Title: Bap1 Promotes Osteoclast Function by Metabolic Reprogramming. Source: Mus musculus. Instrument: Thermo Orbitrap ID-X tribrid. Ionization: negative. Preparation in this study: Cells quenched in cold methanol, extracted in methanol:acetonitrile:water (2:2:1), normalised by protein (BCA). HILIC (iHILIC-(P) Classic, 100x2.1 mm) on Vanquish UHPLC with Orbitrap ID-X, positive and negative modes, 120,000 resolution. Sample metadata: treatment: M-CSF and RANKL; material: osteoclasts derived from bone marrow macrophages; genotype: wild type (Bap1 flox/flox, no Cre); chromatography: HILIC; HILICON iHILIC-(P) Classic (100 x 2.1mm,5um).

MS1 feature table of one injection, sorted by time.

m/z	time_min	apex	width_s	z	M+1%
161.045	4.80	1.6e4	19	-	-
433.194	4.80	1.6e4	9	-	-
288.120	4.80	1.4e4	14	-	-
96.977	4.80	1.4e4	14	-	-
472.289	4.80	1.2e4	14	-	-
253.217	4.80	8.7e3	34	-	-
263.071	4.80	7.8e3	9	-	-
803.892	4.80	7.6e3	9	2	78
486.305	4.80	6.9e3	9	-	-
550.288	4.80	6.6e3	9	-	-
236.607	4.80	6.3e3	10	-	-
172.958	4.80	5.8e3	24	-	-
527.331	4.80	5.7e3	12	-	-
297.244	4.80	4.7e3	26	-	-
112.040	4.80	4.6e3	21	-	-
482.310	4.80	4.3e3	9	-	-
242.176	4.80	4.2e3	26	-	-
113.061	4.80	4.2e3	9	-	-
203.056	4.80	3.6e3	7	-	-
243.124	4.80	3.6e3	24	-	-
222.062	4.80	3.5e3	12	-	-
108.045	4.80	2.6e3	24	-	-
242.080	4.82	3.0e4	7	-	-
784.147	4.82	1.5e4	12	-	-
444.283	4.82	1.4e4	10	-	-
363.204	4.82	1.0e4	10	-	-
127.897	4.82	6.8e3	12	-	-
248.089	4.82	6.2e3	9	-	-
505.279	4.82	5.0e3	9	-	-
515.247	4.82	4.9e3	7	-	-
120.057	4.82	4.1e3	32	-	-
369.153	4.82	3.8e3	7	-	-
151.051	4.82	3.5e3	24	-	-
325.184	4.82	3.3e3	9	-	-
311.169	4.82	2.7e3	12	-	-
318.061	4.85	4.0e4	9	-	-
341.146	4.85	1.8e4	9	-	-
320.058	4.85	1.2e4	9	-	-
119.035	4.85	1.2e4	24	-	-
476.255	4.85	1.2e4	14	1	38
440.128	4.85	7.6e3	7	-	-
346.155	4.85	6.5e3	12	-	-
727.875	4.85	6.0e3	7	-	-
239.140	4.85	5.7e3	32	-	-
96.985	4.85	4.9e3	27	-	-
135.945	4.85	4.7e3	15	-	-
122.025	4.85	4.6e3	26	-	-
349.136	4.85	4.4e3	19	-	-
175.061	4.85	4.4e3	19	-	-
462.148	4.85	4.0e3	7	-	-
470.262	4.85	3.8e3	12	-	-
198.954	4.85	3.6e3	20	-	-
187.061	4.85	3.5e3	19	-	-
114.056	4.88	5.1e4	5	-	-
87.009	4.88	4.9e4	9	-	-
155.002	4.88	4.0e4	41	-	-
394.169	4.88	3.8e4	10	2	51
283.082	4.88	3.4e4	9	-	-
112.052	4.88	3.4e4	29	-	-
565.175	4.88	2.8e4	7	-	-
284.268	4.88	2.3e4	31	-	-
176.056	4.88	1.6e4	9	-	-
125.900	4.88	1.5e4	38	-	-
132.929	4.88	1.3e4	27	-	-
404.142	4.88	1.1e4	7	-	-
304.066	4.88	1.1e4	9	-	-
499.325	4.88	1.1e4	27	-	-
150.042	4.88	1.1e4	9	-	-
318.149	4.88	1.1e4	9	-	-
789.344	4.88	9.9e3	7	-	-
485.309	4.88	8.9e3	20	-	-
435.200	4.88	8.5e3	9	-	-
100.040	4.88	7.9e3	29	-	-
205.072	4.88	7.0e3	19	-	-
498.743	4.88	6.5e3	7	-	-
174.957	4.88	5.7e3	29	-	-
454.683	4.88	5.0e3	10	-	-
205.160	4.88	5.0e3	24	-	-
397.220	4.88	4.9e3	15	-	-
85.004	4.88	4.9e3	43	-	-
325.090	4.88	4.8e3	9	-	-
171.139	4.88	4.7e3	27	-	-
238.109	4.88	4.7e3	31	-	-
93.019	4.88	4.4e3	32	-	-
330.130	4.88	4.4e3	7	-	-
369.214	4.88	4.3e3	15	-	-
70.522	4.88	4.3e3	10	-	-
70.521	4.88	4.1e3	9	-	-
168.078	4.88	4.0e3	14	-	-
246.018	4.88	3.4e3	24	-	-
257.240	4.88	3.4e3	34	-	-
115.076	4.88	3.3e3	14	-	-
556.344	4.88	2.9e3	20	-	-
591.188	4.91	5.8e4	9	1	23
280.104	4.91	3.9e4	12	-	-
76.970	4.91	3.4e4	26	-	-
98.025	4.91	2.6e4	41	-	-
88.040	4.91	1.9e4	24	-	-
115.051	4.91	1.0e4	36	-	-
157.123	4.91	9.8e3	31	-	-
529.189	4.91	7.2e3	9	-	-
417.226	4.91	7.2e3	12	-	-
201.124	4.91	6.9e3	12	-	-
87.045	4.91	6.5e3	19	-	-
109.041	4.91	6.4e3	29	-	-
486.269	4.91	6.2e3	22	-	-
173.045	4.91	6.0e3	20	-	-
137.036	4.91	5.9e3	26	-	-
199.170	4.91	5.9e3	26	-	-
110.025	4.91	5.6e3	50	-	-
115.040	4.91	5.6e3	39	-	-
130.041	4.91	4.9e3	29	-	-
185.118	4.91	4.2e3	27	-	-
142.041	4.91	4.1e3	24	-	-
143.108	4.91	3.9e3	21	-	-
160.061	4.91	3.2e3	15	-	-
110.036	4.91	3.1e3	32	-	-
169.087	4.91	2.6e3	24	-	-
312.823	4.91	2.6e3	19	-	-
96.977	4.94	1.7e4	17	-	-
91.040	4.94	1.0e4	34	-	-
241.217	4.94	7.1e3	27	-	-
401.216	4.94	5.5e3	15	-	-
104.025	4.94	3.4e3	24	-	-
136.077	4.94	3.1e3	22	-	-
320.173	4.97	4.8e4	12	-	-
330.061	4.97	4.6e4	10	-	-
309.097	4.97	2.8e4	10	-	-
170.046	4.97	2.6e4	12	-	-
218.078	4.97	2.6e4	12	-	-
131.035	4.97	2.5e4	10	-	-
330.080	4.97	2.2e4	12	-	-
99.020	4.97	2.1e4	49	-	-
173.497	4.97	2.0e4	8	-	-
487.289	4.97	2.0e4	8	-	-
586.356	4.97	1.4e4	8	-	-
68.579	4.97	1.3e4	8	-	-
77.025	4.97	1.2e4	10	-	-
93.001	4.97	1.0e4	53	-	-
77.025	4.97	9.5e3	14	-	-
98.061	4.97	9.4e3	14	-	-
499.299	4.97	8.8e3	14	-	-
389.219	4.97	7.5e3	10	-	-
68.580	4.97	7.2e3	7	-	-
326.065	4.97	7.1e3	7	-	-
124.040	4.97	6.8e3	31	-	-
220.083	4.97	6.7e3	15	-	-
185.082	4.97	6.6e3	44	-	-
141.021	4.97	5.5e3	22	-	-
82.030	4.97	5.2e3	48	-	-
68.579	4.97	4.9e3	10	-	-
143.071	4.97	4.4e3	36	-	-
131.091	4.97	4.0e3	29	-	-
111.009	4.97	3.7e3	22	-	-
201.113	4.97	3.6e3	20	-	-
456.283	4.97	3.2e3	15	-	-
212.835	4.97	2.6e3	20	-	-
202.079	4.97	2.2e3	17	-	-
111.045	4.97	2.1e3	10	-	-
123.902	4.99	3.9e4	5	-	-
572.293	4.99	3.7e4	8	1	26
91.030	4.99	2.7e4	51	-	-
130.931	4.99	2.1e4	31	-	-
503.266	4.99	1.1e4	10	-	-
148.040	4.99	1.1e4	49	-	-
561.267	4.99	1.0e4	8	-	-
125.899	4.99	9.9e3	43	-	-
144.975	4.99	7.2e3	26	-	-
371.094	4.99	6.9e3	7	-	-
631.266	4.99	6.2e3	7	-	-
126.056	4.99	5.2e3	10	-	-
334.095	4.99	5.0e3	12	-	-
146.025	4.99	4.9e3	26	-	-
68.996	4.99	4.5e3	7	-	-
150.056	4.99	4.2e3	29	-	-
202.083	4.99	3.6e3	7	-	-
186.114	4.99	3.6e3	12	-	-
308.111	5.02	2.9e4	10	-	-
612.370	5.02	2.3e4	10	1	40
420.509	5.02	2.0e4	8	3	38
308.116	5.02	9.8e3	8	-	-
82.041	5.02	8.2e3	32	-	-
154.947	5.02	6.7e3	26	-	-
471.295	5.02	6.6e3	12	-	-
250.125	5.02	6.0e3	8	-	-
269.213	5.02	6.0e3	50	-	-
625.192	5.02	5.8e3	12	-	-
446.244	5.02	3.7e3	12	-	-
134.866	5.02	3.7e3	9	-	-
215.056	5.02	2.2e3	17	-	-
148.052	5.02	2.2e3	19	-	-
144.057	5.02	2.1e3	12	-	-
332.146	5.05	5.6e4	9	1	17
487.215	5.05	4.4e4	14	1	14
357.225	5.05	3.4e4	10	1	20
458.262	5.05	3.3e4	9	1	22
387.236	5.05	2.0e4	12	-	-
469.204	5.05	1.0e4	5	-	-
100.986	5.05	9.9e3	27	-	-
159.066	5.05	8.4e3	12	-	-
